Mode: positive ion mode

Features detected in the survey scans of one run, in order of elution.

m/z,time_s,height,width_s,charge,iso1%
1465.788,245,1.1e1,3,-,-
669.075,245,9.2e0,4,-,-
532.081,245,7.1e0,3,-,-
569.167,245,4.4e1,3,-,-
310.036,245,2.4e1,5,-,-
1749.368,245,2.1e1,3,-,-
621.078,245,1.3e1,2,-,-
528.031,246,1.3e1,3,-,-
158.002,246,2.0e1,9,-,-
842.616,247,1.1e1,5,-,-
130.969,247,4.4e1,8,-,-
481.105,247,3.2e1,4,-,-
611.154,247,3.1e1,7,1,48
322.173,247,2.1e1,4,-,-
533.568,247,1.2e1,3,-,-
465.101,248,3.1e1,2,-,-
329.064,248,2.1e1,4,-,-
272.528,248,1.4e1,2,-,-
463.086,248,1.2e1,3,-,-
452.102,249,3.1e1,3,-,-
159.968,249,1.0e1,4,-,-
112.956,249,9.0e0,5,-,-
466.116,249,7.7e0,4,-,-
139.028,249,7.1e0,7,-,-
581.153,249,1.3e1,3,-,-
177.060,249,1.1e1,5,-,-
114.973,249,9.9e0,4,-,-
115.962,249,9.1e0,12,-,-
560.541,249,8.1e0,6,-,-
561.034,249,6.6e0,4,-,-
1748.378,250,1.7e1,2,-,-
594.108,250,1.6e1,3,-,-
901.146,250,1.1e1,4,-,-
330.550,251,3.5e1,5,-,-
1693.430,251,2.1e1,3,-,-
669.063,251,8.1e0,4,-,-
664.070,251,4.7e1,4,-,-
700.356,251,1.8e1,4,-,-
158.006,252,2.6e1,3,-,-
332.551,252,8.1e0,3,-,-
310.539,252,6.1e0,3,-,-
128.953,252,4.3e1,13,-,-
159.102,252,3.2e1,2,-,-
171.995,252,1.3e1,4,-,-
100.508,252,1.1e1,6,-,-
145.932,253,1.0e1,3,-,-
406.061,253,7.3e0,5,-,-
112.017,253,1.7e1,3,-,-
757.214,253,1.6e1,8,-,-
177.052,253,1.2e1,3,-,-
143.031,254,8.1e0,6,-,-
558.046,254,6.1e0,3,-,-
562.024,255,2.7e1,3,-,-
517.039,255,2.3e1,2,-,-
581.174,255,8.1e0,4,-,-
461.103,255,3.1e1,3,-,-
186.957,256,4.0e1,6,-,-
611.143,256,1.5e1,4,-,-
158.003,257,2.7e1,9,-,-
130.006,257,9.1e0,4,-,-
633.113,257,3.1e1,4,-,-
325.046,257,2.1e1,3,-,-
623.114,257,1.3e1,4,-,-
653.087,258,2.8e1,2,-,-
945.149,258,2.5e1,4,-,-
326.046,258,1.0e1,5,-,-
1254.221,258,6.1e0,2,-,-
533.165,258,3.8e1,4,-,-
648.576,258,1.9e1,4,1,63
620.104,258,6.1e0,4,-,-
529.033,259,3.7e1,3,-,-
479.123,259,3.0e1,4,-,-
261.063,259,1.8e1,3,-,-
634.087,259,1.2e1,3,-,-
487.028,259,9.7e0,3,-,-
112.959,259,8.1e0,3,-,-
141.962,261,3.6e1,9,-,-
139.020,261,5.1e0,4,-,-
111.020,262,3.5e1,18,-,-
130.009,262,1.3e1,4,-,-
102.010,262,1.1e1,5,-,-
323.008,263,9.1e0,4,-,-
327.154,263,3.7e1,3,-,-
577.146,263,2.1e1,5,-,-
110.014,263,1.2e1,5,-,-
472.035,264,3.6e1,2,-,-
395.095,264,3.3e1,2,-,-
516.023,264,1.3e1,5,-,-
482.239,265,5.0e1,4,-,-
679.579,265,1.4e1,3,-,-
768.092,266,1.0e1,5,-,-
102.015,266,1.7e1,4,-,-
664.114,266,1.4e1,5,-,-
991.190,266,1.0e1,3,-,-
785.191,267,9.1e0,4,-,-
143.038,267,6.1e0,2,-,-
804.081,267,1.3e1,3,-,-
159.964,267,1.2e1,5,-,-
481.229,268,2.7e1,3,-,-
565.161,268,4.5e1,5,-,-
